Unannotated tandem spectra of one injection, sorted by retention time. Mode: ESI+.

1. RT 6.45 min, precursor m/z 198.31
124.20[100%]
198.31[36%]
138.23[22%]
166.25[9%]
96.18[4%]
110.17[3%]
121.18[2%]
93.16[2%]
95.18[2%]
149.21[1%]
173.54[1%]
110.21[1%]
152.26[1%]
180.28[1%]
81.15[1%]
79.13[1%]

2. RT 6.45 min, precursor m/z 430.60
395.53[100%]
413.55[57%]
395.56[54%]
335.44[52%]
363.47[51%]
367.50[47%]
381.50[47%]
377.50[45%]
349.47[42%]
377.53[42%]
430.69[40%]
430.65[39%]
317.42[39%]
289.39[31%]
353.47[31%]
331.45[27%]
275.36[24%]
349.51[23%]
285.36[12%]

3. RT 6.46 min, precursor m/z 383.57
383.63[100%]
383.57[76%]
349.47[70%]
367.50[65%]
265.49[49%]
349.51[38%]
335.44[37%]
321.45[37%]
366.52[33%]
289.39[27%]
303.42[27%]
367.54[25%]
217.30[24%]
245.36[24%]
331.44[24%]
334.46[23%]
177.23[17%]

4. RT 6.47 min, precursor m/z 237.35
177.27[100%]
163.24[72%]
205.29[51%]
237.35[28%]
149.24[24%]
133.20[20%]
131.22[19%]
237.43[19%]
121.19[19%]
117.19[19%]
193.28[18%]
159.24[16%]
105.17[14%]
135.21[13%]
191.30[12%]
93.16[12%]
115.15[5%]
55.07[4%]
177.23[4%]
135.18[3%]
69.10[3%]

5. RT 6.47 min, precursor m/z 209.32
191.30[100%]
149.24[49%]
173.27[37%]
163.27[37%]
209.32[31%]
177.27[25%]
145.25[22%]
131.22[22%]
121.22[20%]
93.16[20%]
107.19[14%]
135.21[13%]
95.14[13%]
121.18[12%]
109.17[11%]
79.13[11%]
55.07[3%]
69.10[2%]
177.23[2%]
135.18[2%]
85.04[2%]

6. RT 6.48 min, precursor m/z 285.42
235.33[100%]
207.31[59%]
193.28[47%]
189.28[43%]
175.25[39%]
253.36[36%]
285.44[32%]
165.25[30%]
285.50[29%]
225.34[28%]
111.15[27%]
147.23[23%]
161.26[23%]
267.39[21%]
91.14[19%]
119.20[19%]
193.24[11%]
253.22[10%]
123.17[8%]

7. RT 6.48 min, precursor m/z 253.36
193.28[100%]
253.44[68%]
175.25[57%]
147.23[47%]
207.31[44%]
189.28[40%]
253.36[40%]
235.33[39%]
151.22[34%]
111.15[32%]
105.17[31%]
119.20[29%]
133.20[29%]
235.37[29%]
109.17[27%]
221.30[27%]
135.18[14%]
85.11[14%]
126.14[11%]

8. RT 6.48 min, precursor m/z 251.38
59.11[100%]
251.43[75%]
251.38[40%]
191.30[29%]
205.33[29%]
191.26[25%]
233.35[25%]
149.21[23%]
149.24[21%]
177.27[21%]
163.24[20%]
173.27[19%]
173.54[15%]
107.19[15%]
123.20[15%]
105.17[14%]
177.23[9%]
55.07[7%]

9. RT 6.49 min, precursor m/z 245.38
177.27[100%]
149.24[92%]
245.37[41%]
117.17[30%]
107.19[30%]
107.16[28%]
121.22[27%]
135.18[24%]
131.22[22%]
209.32[18%]
79.13[18%]
195.30[17%]
135.21[16%]
159.24[15%]
93.16[15%]
204.34[14%]
213.29[14%]
85.11[12%]
139.18[12%]
181.23[9%]

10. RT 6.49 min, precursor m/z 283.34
224.21[100%]
283.34[19%]
143.21[15%]
60.14[15%]
205.29[4%]
163.24[4%]
177.27[4%]
223.32[3%]
265.37[3%]
233.31[3%]
173.54[3%]
191.26[3%]
283.40[3%]
251.34[2%]
163.27[2%]
135.21[2%]
225.22[2%]
209.29[2%]
283.43[2%]
177.23[1%]

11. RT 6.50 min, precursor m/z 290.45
227.35[100%]
290.50[92%]
195.29[66%]
169.25[45%]
237.35[24%]
177.27[21%]
111.19[18%]
205.29[16%]
223.32[16%]
185.30[16%]
290.46[15%]
290.43[11%]
153.24[11%]
209.32[10%]
213.32[8%]
255.38[8%]
213.27[5%]
115.15[4%]
241.30[4%]

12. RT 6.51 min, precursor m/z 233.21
201.15[100%]
233.21[53%]
173.54[33%]
233.31[32%]
233.32[25%]
233.35[24%]
173.27[19%]
173.12[19%]
145.24[14%]
233.40[14%]
173.24[13%]
233.36[13%]
159.27[12%]
145.21[10%]
215.28[9%]
131.22[9%]
159.24[8%]
215.32[8%]
173.23[8%]
191.15[7%]
119.14[4%]
92.13[3%]
136.99[3%]
127.02[3%]
144.19[2%]

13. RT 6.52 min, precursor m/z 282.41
224.21[100%]
282.41[21%]
143.21[20%]
250.36[19%]
222.33[18%]
60.14[16%]
223.22[14%]
282.45[13%]
205.29[12%]
282.49[12%]
264.39[11%]
265.37[10%]
265.41[9%]
264.42[8%]
208.30[8%]
282.43[8%]
282.47[7%]
236.36[7%]
222.21[4%]
85.11[4%]

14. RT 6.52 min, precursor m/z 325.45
309.44[100%]
276.40[95%]
291.41[81%]
263.39[78%]
231.33[68%]
249.36[67%]
294.43[60%]
277.38[58%]
308.45[57%]
245.36[57%]
294.39[51%]
227.37[51%]
248.37[47%]
203.31[46%]
235.33[45%]
249.32[44%]
169.22[24%]

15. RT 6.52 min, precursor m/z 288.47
88.13[100%]
288.48[97%]
239.33[32%]
101.16[31%]
288.47[24%]
187.32[24%]
111.15[17%]
288.52[17%]
221.30[11%]
123.24[10%]
228.39[10%]
169.29[10%]
193.28[10%]
196.33[9%]
109.17[9%]
201.35[9%]
196.20[3%]

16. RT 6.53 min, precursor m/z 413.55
379.52[100%]
397.54[64%]
361.49[47%]
351.49[44%]
319.43[44%]
333.46[43%]
347.46[38%]
365.49[35%]
301.41[34%]
273.38[30%]
379.55[29%]
396.56[27%]
361.52[25%]
337.46[25%]
378.54[24%]
291.41[22%]

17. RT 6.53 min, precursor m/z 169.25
141.23[100%]
95.18[48%]
123.20[33%]
81.15[31%]
109.17[21%]
169.25[15%]
67.12[13%]
95.14[13%]
55.07[12%]
79.13[9%]
83.13[7%]
137.20[7%]
57.09[6%]
91.14[5%]
93.16[5%]
99.18[5%]
105.17[4%]
81.11[2%]
85.11[1%]

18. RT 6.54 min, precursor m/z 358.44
158.23[100%]
358.56[48%]
299.31[45%]
146.22[41%]
358.59[35%]
323.43[34%]
323.47[29%]
159.24[27%]
341.46[25%]
239.23[25%]
225.21[23%]
295.41[21%]
341.50[19%]
231.21[18%]
263.35[17%]
305.44[17%]
309.40[16%]
358.44[15%]
267.25[14%]
281.38[13%]
277.42[12%]
299.33[12%]
218.31[12%]
300.31[6%]

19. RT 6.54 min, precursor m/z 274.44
113.17[100%]
239.36[90%]
193.31[86%]
257.39[56%]
221.34[54%]
211.34[48%]
111.19[44%]
101.16[42%]
175.29[31%]
111.15[30%]
274.49[28%]
151.26[24%]
169.29[23%]
274.45[19%]
203.31[17%]
147.26[16%]
69.10[2%]

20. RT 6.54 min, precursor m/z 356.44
158.23[100%]
321.45[66%]
339.48[53%]
247.34[46%]
297.31[40%]
356.58[35%]
159.24[28%]
275.40[28%]
356.52[26%]
261.37[26%]
303.42[25%]
293.43[24%]
237.23[21%]
279.40[19%]
307.42[18%]
356.44[17%]
324.47[17%]
289.39[16%]
233.35[15%]
229.21[14%]
265.25[13%]

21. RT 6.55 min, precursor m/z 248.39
111.15[100%]
171.23[81%]
231.32[36%]
161.24[33%]
143.21[32%]
199.29[26%]
248.34[26%]
101.16[24%]
135.21[22%]
248.41[22%]
181.27[17%]
163.24[17%]
153.24[16%]
111.19[16%]
139.18[16%]
248.45[16%]
143.25[13%]
189.24[4%]
174.23[3%]
146.85[3%]

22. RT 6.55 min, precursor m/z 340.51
340.51[100%]
294.46[59%]
175.29[30%]
203.31[28%]
95.18[25%]
202.32[17%]
262.40[16%]
80.13[14%]
207.34[14%]
133.23[14%]
234.38[13%]
161.26[12%]
340.59[12%]
119.20[10%]
74.10[10%]
166.25[10%]
308.46[9%]

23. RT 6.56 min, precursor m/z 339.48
294.46[100%]
203.31[49%]
175.29[48%]
95.18[37%]
207.34[28%]
262.40[27%]
234.38[23%]
202.32[22%]
308.45[18%]
161.26[18%]
80.13[18%]
280.43[15%]
119.20[15%]
322.45[15%]
133.23[15%]
166.25[15%]
74.10[15%]

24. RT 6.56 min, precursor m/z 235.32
235.32[100%]
207.30[21%]
206.29[15%]
235.34[1%]
203.24[1%]
235.29[1%]
235.30[1%]
147.19[1%]
189.24[1%]

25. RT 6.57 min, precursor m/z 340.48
340.51[100%]
294.46[62%]
203.31[29%]
175.29[27%]
95.18[25%]
340.59[18%]
202.32[17%]
262.40[17%]
207.34[16%]
234.38[16%]
80.13[14%]
161.26[13%]
133.23[12%]
308.45[11%]
166.25[11%]
235.37[10%]
74.10[9%]

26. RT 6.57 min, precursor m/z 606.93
117.17[100%]
103.14[48%]
606.93[32%]
87.13[21%]
161.24[16%]
89.15[15%]
133.22[11%]
147.21[6%]
606.86[6%]
589.78[6%]
606.89[6%]
589.89[6%]
118.18[5%]
173.54[5%]
103.18[4%]
293.48[4%]
235.35[4%]
571.76[4%]
575.76[3%]
99.14[3%]
590.81[3%]
167.24[3%]
117.21[3%]
177.29[3%]
131.20[3%]
146.86[3%]
177.23[2%]
517.66[2%]

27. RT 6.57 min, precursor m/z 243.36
165.25[100%]
211.31[75%]
193.28[66%]
151.23[48%]
147.23[44%]
169.25[39%]
183.28[29%]
123.20[17%]
119.20[15%]
175.25[15%]
111.15[13%]
137.23[11%]
95.14[11%]
105.17[10%]
55.07[8%]
71.12[7%]
109.17[7%]
115.15[5%]
123.17[3%]
85.11[2%]
135.18[1%]

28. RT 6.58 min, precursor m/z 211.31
165.25[100%]
193.28[54%]
147.23[37%]
151.23[36%]
111.15[23%]
211.31[19%]
119.20[16%]
55.07[16%]
95.14[15%]
83.13[14%]
123.20[14%]
169.25[13%]
137.23[12%]
105.17[11%]
183.28[10%]
109.17[9%]
175.25[9%]
123.17[2%]
143.18[1%]
85.11[1%]
81.11[1%]

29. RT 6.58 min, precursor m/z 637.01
117.17[100%]
89.15[53%]
133.22[44%]
637.01[32%]
636.88[24%]
177.29[16%]
87.13[12%]
636.95[12%]
161.24[11%]
293.48[11%]
173.54[10%]
120.20[10%]
146.85[10%]
146.86[9%]
619.97[9%]
167.24[9%]
619.82[9%]
233.35[8%]
90.15[7%]
227.33[7%]
335.65[6%]
119.20[6%]
146.84[6%]
209.29[6%]
495.20[6%]
253.19[6%]

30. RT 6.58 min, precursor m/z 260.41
211.31[100%]
165.25[60%]
193.28[46%]
183.28[23%]
147.23[22%]
169.25[13%]
151.23[13%]
175.25[7%]
111.15[7%]
229.33[6%]
260.46[6%]
119.20[5%]
137.23[5%]
243.36[4%]
260.42[4%]
123.20[3%]
115.15[2%]
55.07[2%]

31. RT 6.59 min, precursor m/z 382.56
365.52[100%]
347.49[87%]
382.53[77%]
365.49[58%]
382.56[58%]
382.60[53%]
305.40[49%]
301.44[47%]
347.46[42%]
199.24[42%]
350.47[41%]
287.41[39%]
319.43[37%]
319.47[35%]
329.46[34%]
333.46[32%]
259.39[32%]
127.16[28%]
299.32[28%]

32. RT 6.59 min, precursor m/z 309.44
59.11[100%]
203.31[59%]
231.33[53%]
309.45[51%]
309.49[50%]
189.28[47%]
221.30[46%]
249.36[45%]
264.38[45%]
217.30[40%]
263.39[39%]
291.41[39%]
277.39[37%]
309.44[37%]
250.36[35%]
309.53[35%]
189.24[18%]
177.23[17%]

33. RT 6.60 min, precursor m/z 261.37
212.31[100%]
261.42[68%]
166.26[57%]
194.28[51%]
261.38[36%]
261.46[32%]
261.37[28%]
201.29[28%]
211.31[26%]
165.25[22%]
173.27[21%]
148.23[21%]
187.30[20%]
202.29[20%]
201.33[19%]
145.25[19%]
201.25[12%]

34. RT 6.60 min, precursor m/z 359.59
359.59[100%]
205.34[47%]
325.45[26%]
135.21[21%]
298.50[20%]
149.24[19%]
164.27[18%]
133.23[16%]
161.26[16%]
343.48[15%]
176.28[14%]
107.19[13%]
293.39[13%]
311.42[12%]
359.56[12%]
122.22[11%]

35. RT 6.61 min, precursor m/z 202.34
167.27[100%]
149.24[72%]
185.30[55%]
57.09[46%]
107.19[38%]
121.22[22%]
93.16[19%]
105.17[14%]
79.13[10%]
131.22[7%]
95.14[7%]
111.19[5%]
173.54[4%]
170.29[4%]
81.15[4%]
202.29[4%]
55.07[1%]
58.94[1%]
194.92[1%]

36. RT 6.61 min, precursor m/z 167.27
107.16[100%]
107.19[17%]
149.24[15%]
57.09[13%]
79.13[10%]
95.14[9%]
93.16[9%]
167.27[8%]
121.22[6%]
105.17[6%]
167.24[4%]
109.17[3%]
131.22[3%]
139.21[3%]
91.14[3%]
55.07[2%]
67.12[2%]

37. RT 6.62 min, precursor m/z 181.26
163.24[100%]
181.27[83%]
135.21[79%]
153.24[69%]
93.16[66%]
139.21[64%]
121.18[56%]
121.22[46%]
79.13[39%]
107.19[35%]
117.09[35%]
67.12[33%]
111.19[29%]
55.07[28%]
91.14[27%]
123.20[24%]
181.30[22%]
111.15[21%]
123.17[16%]
140.13[15%]
57.99[9%]
112.08[7%]
97.12[6%]
171.80[5%]
171.20[4%]

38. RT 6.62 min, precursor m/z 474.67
439.60[100%]
407.54[59%]
379.51[53%]
421.57[45%]
425.57[44%]
361.49[42%]
474.72[41%]
421.60[35%]
393.54[35%]
411.57[35%]
389.51[34%]
439.56[34%]
474.76[33%]
440.60[33%]
457.62[33%]
439.63[31%]
347.46[30%]
365.48[27%]
474.69[26%]
407.50[22%]
457.66[17%]

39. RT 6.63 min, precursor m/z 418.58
418.67[100%]
383.51[31%]
418.64[23%]
351.46[20%]
323.43[17%]
369.48[15%]
305.40[15%]
355.49[14%]
365.48[14%]
337.46[13%]
383.55[12%]
201.31[10%]
263.35[10%]
333.43[9%]
365.52[9%]
173.54[9%]
291.38[9%]

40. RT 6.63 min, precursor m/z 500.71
467.62[100%]
467.65[78%]
449.63[69%]
449.59[66%]
435.56[62%]
407.54[56%]
468.62[50%]
389.51[47%]
435.60[43%]
453.59[41%]
421.57[41%]
439.60[40%]
389.55[36%]
485.65[35%]
417.53[34%]
453.62[33%]
361.49[33%]
485.68[28%]
468.66[28%]

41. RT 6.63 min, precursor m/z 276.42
167.24[100%]
227.32[22%]
107.16[18%]
241.35[17%]
153.21[9%]
276.47[7%]
171.27[3%]
139.21[3%]
69.14[3%]
208.32[2%]
276.45[2%]
116.19[2%]
168.24[2%]
172.30[2%]
111.19[2%]
276.51[1%]

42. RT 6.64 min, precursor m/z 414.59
379.51[100%]
397.54[84%]
365.49[50%]
319.43[48%]
379.55[47%]
351.49[46%]
347.46[44%]
414.59[44%]
361.49[41%]
333.46[37%]
301.41[36%]
337.46[34%]
361.52[30%]
273.38[27%]
259.35[22%]
414.64[21%]
414.67[20%]

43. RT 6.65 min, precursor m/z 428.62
393.54[100%]
199.24[70%]
411.57[67%]
375.52[51%]
361.49[46%]
347.49[44%]
345.31[40%]
393.51[40%]
379.52[39%]
333.46[39%]
428.62[36%]
428.71[35%]
217.27[35%]
365.52[34%]
315.44[34%]
411.54[33%]
287.41[26%]
127.16[26%]
365.49[24%]
379.48[24%]
329.47[23%]
428.67[22%]
363.34[21%]

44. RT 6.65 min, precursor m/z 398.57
363.50[100%]
381.53[91%]
398.63[52%]
398.58[51%]
335.48[50%]
345.48[47%]
303.42[47%]
317.45[46%]
349.47[45%]
331.45[44%]
398.54[37%]
321.45[32%]
381.50[32%]
366.48[30%]
257.37[28%]
275.40[27%]
398.66[15%]

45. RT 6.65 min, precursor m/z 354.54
354.54[100%]
354.58[92%]
308.49[85%]
336.55[37%]
304.49[36%]
337.46[28%]
95.18[24%]
88.13[24%]
354.51[21%]
322.45[20%]
305.40[20%]
337.50[20%]
291.41[20%]
277.38[19%]
319.47[18%]
319.43[18%]
323.35[8%]

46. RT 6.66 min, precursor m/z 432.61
432.70[100%]
397.54[91%]
432.67[58%]
365.48[57%]
379.51[56%]
337.46[41%]
383.51[41%]
415.57[40%]
319.43[33%]
351.49[31%]
347.46[30%]
369.52[29%]
291.41[25%]
432.63[23%]
323.43[22%]
305.40[22%]
333.46[21%]
259.35[21%]

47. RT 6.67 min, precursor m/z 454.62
419.59[100%]
419.55[85%]
437.58[78%]
437.61[72%]
454.66[56%]
454.62[53%]
405.52[52%]
401.56[49%]
391.53[45%]
387.49[40%]
341.48[39%]
373.50[39%]
359.50[38%]
373.53[38%]
359.47[37%]
387.53[37%]
345.48[35%]
454.70[23%]
127.16[19%]
389.38[15%]
221.17[14%]

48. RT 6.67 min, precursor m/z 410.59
393.54[100%]
375.52[89%]
410.59[76%]
347.49[42%]
315.43[39%]
410.55[35%]
329.46[34%]
333.46[32%]
361.49[31%]
357.49[29%]
287.41[25%]
392.56[24%]
393.51[24%]
375.55[24%]
301.44[23%]
410.62[22%]
410.66[21%]

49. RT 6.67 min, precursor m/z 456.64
421.57[100%]
439.60[77%]
421.60[51%]
361.49[46%]
403.54[43%]
407.54[43%]
393.54[40%]
456.64[40%]
375.52[39%]
389.51[38%]
403.57[30%]
343.46[26%]
439.63[25%]
422.57[25%]
315.44[24%]
379.51[23%]
456.67[15%]
456.73[13%]

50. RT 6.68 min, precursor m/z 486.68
451.61[100%]
433.58[60%]
451.64[54%]
419.55[49%]
469.64[47%]
433.61[46%]
391.53[46%]
423.58[43%]
437.58[43%]
405.56[40%]
401.52[36%]
452.61[36%]
373.50[35%]
173.54[27%]
345.48[26%]
451.57[26%]
469.67[21%]
486.71[17%]
419.51[15%]
486.74[13%]
486.68[12%]

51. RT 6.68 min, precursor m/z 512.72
477.65[100%]
495.68[59%]
478.65[57%]
459.62[56%]
445.59[52%]
463.62[45%]
417.57[43%]
449.59[42%]
399.54[41%]
512.72[36%]
431.60[34%]
371.52[32%]
496.68[31%]
460.66[16%]

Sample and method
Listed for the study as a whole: Synechococcus, environmental samples
Mass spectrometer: Orbitrap ID-X
Method: Orbitrap ID-X, positive mode, MS2
Extract: PPL solid-phase extraction
Title: DOM Interlab-LCMS 2021 - lab13
Keywords: DOM, Interlab study
